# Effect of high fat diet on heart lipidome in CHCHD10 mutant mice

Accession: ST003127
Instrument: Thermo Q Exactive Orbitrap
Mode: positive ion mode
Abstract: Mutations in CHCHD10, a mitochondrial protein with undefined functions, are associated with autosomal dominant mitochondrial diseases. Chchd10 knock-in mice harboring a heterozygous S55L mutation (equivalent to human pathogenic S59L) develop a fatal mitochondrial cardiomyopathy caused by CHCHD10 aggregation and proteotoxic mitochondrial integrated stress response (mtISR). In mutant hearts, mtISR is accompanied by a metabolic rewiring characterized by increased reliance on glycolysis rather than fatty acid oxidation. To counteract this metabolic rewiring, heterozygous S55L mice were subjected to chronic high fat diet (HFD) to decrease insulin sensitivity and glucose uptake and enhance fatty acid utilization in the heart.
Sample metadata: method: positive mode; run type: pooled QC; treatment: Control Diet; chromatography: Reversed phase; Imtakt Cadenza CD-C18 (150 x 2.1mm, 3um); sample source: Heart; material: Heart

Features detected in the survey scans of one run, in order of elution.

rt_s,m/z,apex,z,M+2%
472,989.6546,5.1e5,1,-
474,828.5369,6.6e5,1,-
474,542.2607,4.7e5,1,-
475,326.3047,3.5e6,1,2
475,508.3391,2.5e6,1,-
475,526.2871,2.2e6,1,5
475,530.3205,4.8e5,1,-
475,868.1203,4.1e5,-,-
476,626.4827,9.9e5,1,8
476,496.4201,5.8e5,1,-
477,664.4537,1.0e6,1,-
477,560.3678,7.2e5,1,8
479,373.2108,4.2e5,1,-
480,954.6712,4.1e5,1,21
482,538.3862,5.3e6,1,6
483,654.3315,6.6e5,1,10
483,480.4046,4.6e5,1,-
486,625.3643,9.7e5,1,-
487,508.3761,2.0e6,1,4
487,651.3800,1.5e6,1,-
487,582.4573,7.5e5,1,-
487,673.3618,4.4e5,1,8
487,452.3943,4.0e5,1,-
490,910.6456,5.5e5,1,-
495,684.5247,5.4e5,1,-
496,954.2112,4.0e5,-,-
498,538.4296,7.2e5,1,-
499,866.6189,5.7e5,1,-
500,282.2786,1.1e6,1,-
501,678.4694,4.4e6,1,9
501,510.3913,3.6e6,1,6
501,560.3678,2.8e6,1,6
501,576.3419,4.9e5,1,-
502,923.3220,2.1e6,1,26
502,408.3077,1.8e6,1,-
502,930.4247,1.7e6,1,18
502,929.4045,8.2e5,-,-
502,424.2815,6.4e5,1,7
502,944.4411,4.5e5,1,23
502,430.3632,4.5e5,1,-
502,532.3726,3.9e5,1,-
502,270.2422,3.8e5,1,-
503,907.3480,5.9e6,1,17
503,986.4868,3.9e6,1,21
503,972.4715,2.2e6,1,23
503,496.3392,8.3e5,1,7
503,563.3484,7.4e5,1,-
503,958.4557,6.5e5,1,22
503,541.3664,5.7e5,1,-
503,411.3028,3.8e5,1,-
504,411.1812,5.8e5,1,-
505,361.1666,4.9e5,1,32
505,594.4124,4.2e5,1,-
505,344.2612,3.8e5,1,-
505,640.4985,5.8e5,1,9
506,790.5580,1.5e6,1,15
507,564.4463,7.3e6,1,7
508,822.5935,4.3e5,1,18
509,386.3253,1.2e6,1,-
509,494.4046,3.9e5,-,-
510,836.5999,5.5e5,1,-
510,448.2959,5.2e5,1,-
511,482.4200,8.0e6,1,6
512,488.3108,2.2e6,1,5
512,510.2930,6.8e5,1,-
516,585.2701,4.2e5,1,-
517,596.4731,4.9e5,-,-
519,520.4210,4.3e6,1,6
521,496.3398,1.9e6,1,6
522,518.3220,5.0e5,-,-
524,326.3779,2.1e6,1,3
525,790.5585,1.9e6,1,14
525,628.1946,7.9e5,1,40
526,408.3081,2.1e6,1,3
526,424.2820,8.4e5,1,5
526,468.3451,6.3e5,1,-
526,430.3637,4.3e5,1,-
528,546.3529,9.2e5,-,-
528,337.1669,5.3e5,1,43
528,822.5628,4.9e5,1,14
528,394.2162,4.7e5,1,-
528,812.5409,3.9e5,1,-
529,523.3603,2.7e6,-,-
529,312.3621,1.7e6,1,-
529,518.4049,1.4e6,1,-
529,968.2270,6.4e5,1,11
529,552.4461,4.0e5,1,-
529,818.5893,3.8e5,1,16
530,814.5583,4.5e5,1,-
530,816.5732,4.5e5,1,-
530,495.3654,4.3e5,1,-
532,539.3493,1.8e6,1,4
532,517.3669,1.8e6,1,4
532,476.3943,1.6e6,1,5
532,387.3035,1.2e6,1,-
533,459.3676,5.0e5,1,-
533,574.3837,4.5e5,1,-
533,552.4021,3.3e6,1,6
534,788.5429,1.1e6,1,-
534,298.3465,4.8e5,-,-
537,544.4201,8.2e5,1,6
537,549.3759,9.8e5,1,-
539,413.3196,2.1e6,1,4
540,543.3826,3.7e6,1,5
540,581.3383,8.8e5,1,-
540,565.3647,4.2e6,1,5
543,786.5938,4.6e5,1,13
546,355.3317,4.0e5,1,-
547,432.3682,5.7e5,1,-
548,309.2785,4.8e5,1,-
548,571.4285,3.8e5,2,-
549,334.3101,8.5e5,1,-
552,578.4173,1.1e6,1,7
552,574.3835,3.0e6,1,6
552,788.5424,8.3e5,1,-
552,590.3574,5.3e5,1,10
554,337.2731,8.9e5,1,-
554,925.5189,3.9e6,1,15
554,947.5007,2.0e6,1,-
554,742.5665,8.5e5,1,12
554,942.5456,8.1e5,1,17
554,969.4826,6.9e5,1,19
554,907.5084,3.9e5,1,18
559,511.2828,3.9e5,1,-
560,552.3097,3.9e5,-,-
563,393.2976,4.3e5,1,-
564,470.4205,4.9e5,1,-
566,698.5413,9.9e5,1,-
570,490.4253,5.6e5,1,7
571,942.5458,5.1e5,1,-
572,925.5190,2.4e6,1,16
572,947.5009,1.2e6,1,-
573,969.4828,4.9e5,1,-
573,907.5086,4.4e5,-,-
574,328.3204,5.4e6,1,3
574,350.3025,5.7e5,1,-
575,342.3725,1.2e6,-,-
577,755.5591,4.2e5,1,-
577,511.3583,4.3e5,-,-
579,510.3550,1.6e6,-,-
579,654.5142,1.3e6,-,-
579,532.3367,3.9e5,1,4
580,655.5175,5.0e5,1,-
583,951.5349,6.2e5,1,16
585,507.3653,5.2e5,1,5
585,502.4098,4.5e5,-,-
590,925.5197,1.8e6,-,-
590,947.5015,1.0e6,1,16
590,907.5094,5.0e5,1,-
591,942.5464,3.8e5,1,-
591,926.5231,8.6e5,1,7
591,969.4835,4.4e5,-,-
592,610.4887,1.1e6,1,8
592,533.3812,4.6e5,-,-
594,528.4259,6.0e5,1,6
606,284.2946,3.9e5,1,-
608,566.4626,7.7e5,1,7
611,310.3101,1.5e6,1,2
612,566.4179,7.8e5,-,-
613,674.4754,4.4e5,-,-
614,996.2584,5.1e5,1,-
614,820.5473,4.3e5,1,-
614,524.3710,4.0e5,-,-
617,538.4229,8.8e5,1,-
619,510.4514,1.4e6,1,7
622,702.2128,4.8e5,1,46
623,800.5787,1.8e6,-,-
623,756.5522,3.8e5,-,-
623,823.5662,5.4e5,-,-
625,774.5632,2.9e6,1,14
625,484.4355,1.8e6,1,-
625,522.4361,5.1e5,1,-
625,822.5626,1.1e6,-,-
625,801.5823,9.3e5,1,-
625,796.5455,8.3e5,1,-
630,818.5890,1.6e6,1,16
630,372.2927,4.8e5,-,-
632,927.5345,1.9e6,1,16
632,949.5163,1.2e6,1,-
632,672.5046,6.6e5,-,-
632,971.4983,4.8e5,1,-
633,494.3600,7.0e5,-,-
634,336.3255,5.0e6,1,3
634,772.5476,9.9e5,1,-
634,319.2991,9.5e5,1,3
636,799.5665,4.5e5,-,-
638,798.5630,8.4e5,-,-
640,284.2944,4.1e5,-,-
640,884.5426,5.0e5,1,20
642,413.2656,5.4e5,-,-
643,816.5736,6.3e5,1,-
643,391.2837,1.8e6,1,-
645,354.4089,5.4e6,1,4
645,551.3913,4.6e5,-,-
646,774.5633,1.0e6,1,-
648,340.3934,4.0e6,1,3
648,401.3409,6.3e5,1,4
655,567.3801,9.6e5,1,-
655,415.3348,4.0e5,1,-
656,545.3982,7.1e5,1,-
